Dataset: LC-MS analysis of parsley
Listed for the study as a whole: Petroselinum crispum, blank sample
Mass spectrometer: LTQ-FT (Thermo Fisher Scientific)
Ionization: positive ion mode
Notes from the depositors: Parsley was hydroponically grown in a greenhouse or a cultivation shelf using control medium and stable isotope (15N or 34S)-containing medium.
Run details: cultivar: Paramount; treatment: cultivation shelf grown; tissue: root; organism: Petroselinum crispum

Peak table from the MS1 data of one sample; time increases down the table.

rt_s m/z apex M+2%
5247 373.2019 4.9e4 -
5247 415.2127 3.3e4 -
5247 341.2520 1.7e4 -
5256 522.2844 4.4e4 -
5256 330.2072 1.6e4 -
5261 458.1670 2.3e4 -
5265 998.4592 1.5e4 16
5268 284.2016 8.1e4 -
5268 410.2012 1.7e4 -
5268 451.2856 1.6e4 -
5270 656.2693 5.1e4 -
5270 447.1679 2.5e4 -
5272 450.2500 8.1e4 -
5272 859.3913 7.3e4 7
5272 875.3660 7.1e4 8
5272 489.2613 5.0e4 -
5272 655.2689 4.7e4 -
5272 801.3885 3.1e4 8
5272 473.2553 3.0e4 -
5272 464.2661 2.0e4 -
5272 446.1678 1.9e4 -
5272 272.0772 1.7e4 -
5275 401.1882 4.9e4 -
5275 419.1985 3.7e4 -
5275 647.2823 2.0e4 -
5275 419.2155 1.7e4 -
5277 555.1576 3.1e4 -
5289 523.2343 3.5e4 -
5294 341.2517 1.8e4 -
5296 617.4335 1.6e4 -
5299 284.2015 4.7e4 -
5307 337.2494 2.6e4 -
5307 437.2295 2.2e4 -
5314 501.3015 1.6e4 -
5317 473.2550 3.2e4 -
5324 496.3273 5.9e4 2
5324 489.3748 4.2e4 3
5324 503.3180 2.4e4 4
5324 361.2135 2.2e4 -
5324 501.3022 1.9e4 -
5324 530.4019 1.7e4 7
5324 286.2174 1.5e4 -
5326 574.3201 3.3e4 -
5326 808.6299 2.5e4 8
5329 506.3263 7.2e4 2
5329 518.3242 1.6e4 -
5331 534.2984 1.9e4 5
5336 838.4366 1.6e4 8
5344 291.1236 1.9e4 -
5346 284.2018 1.9e4 -
5354 344.2228 9.2e4 1
5354 291.1234 4.5e4 -
5354 468.3102 1.8e4 -
5359 515.2809 8.4e4 3
5359 410.2009 3.0e4 -
5361 825.3737 1.7e4 10
5372 396.2755 2.9e4 -
5380 282.2799 2.0e4 -
5390 401.1969 8.7e4 -
5393 419.2077 3.8e4 -
5393 410.1741 2.6e4 4
5393 394.2000 2.2e4 -
5399 808.4237 2.1e4 -
5410 193.0862 2.4e4 -
5412 235.1695 3.1e4 -
5415 302.2118 4.0e4 -
5415 357.2039 3.7e4 -
5415 352.2487 3.5e4 -
5415 373.1780 3.3e4 5
5415 419.2911 2.6e4 -
5417 366.2642 2.0e4 -
5422 756.5525 1.8e4 -
5428 756.5421 2.1e4 -
5428 651.1574 1.7e4 -
5428 473.2538 1.6e4 -
5431 385.1647 1.6e4 -
5435 838.4306 3.7e4 10
5440 754.5410 2.6e4 -
5443 755.5383 6.0e4 -
5443 282.2794 2.2e4 -
5447 521.3059 2.1e4 -
5453 617.4330 9.6e4 3
5453 282.2798 3.5e4 -
5458 327.2720 7.7e4 -
5461 284.2016 4.4e4 -
5461 614.4984 3.8e4 6
5461 302.2122 3.6e4 -
5474 286.2172 4.8e4 -
5482 808.4248 4.4e4 4
5482 619.4133 1.9e4 5
5496 473.2549 6.9e4 2
5501 282.2799 3.1e4 -
5504 635.4447 2.2e4 5
5506 434.2011 1.6e4 -
5515 380.2444 2.0e4 -
5515 394.2602 1.6e4 -
5536 327.2721 8.5e4 -
5539 522.2512 4.0e4 2
5539 536.2664 3.8e4 -
5539 505.2241 3.0e4 -
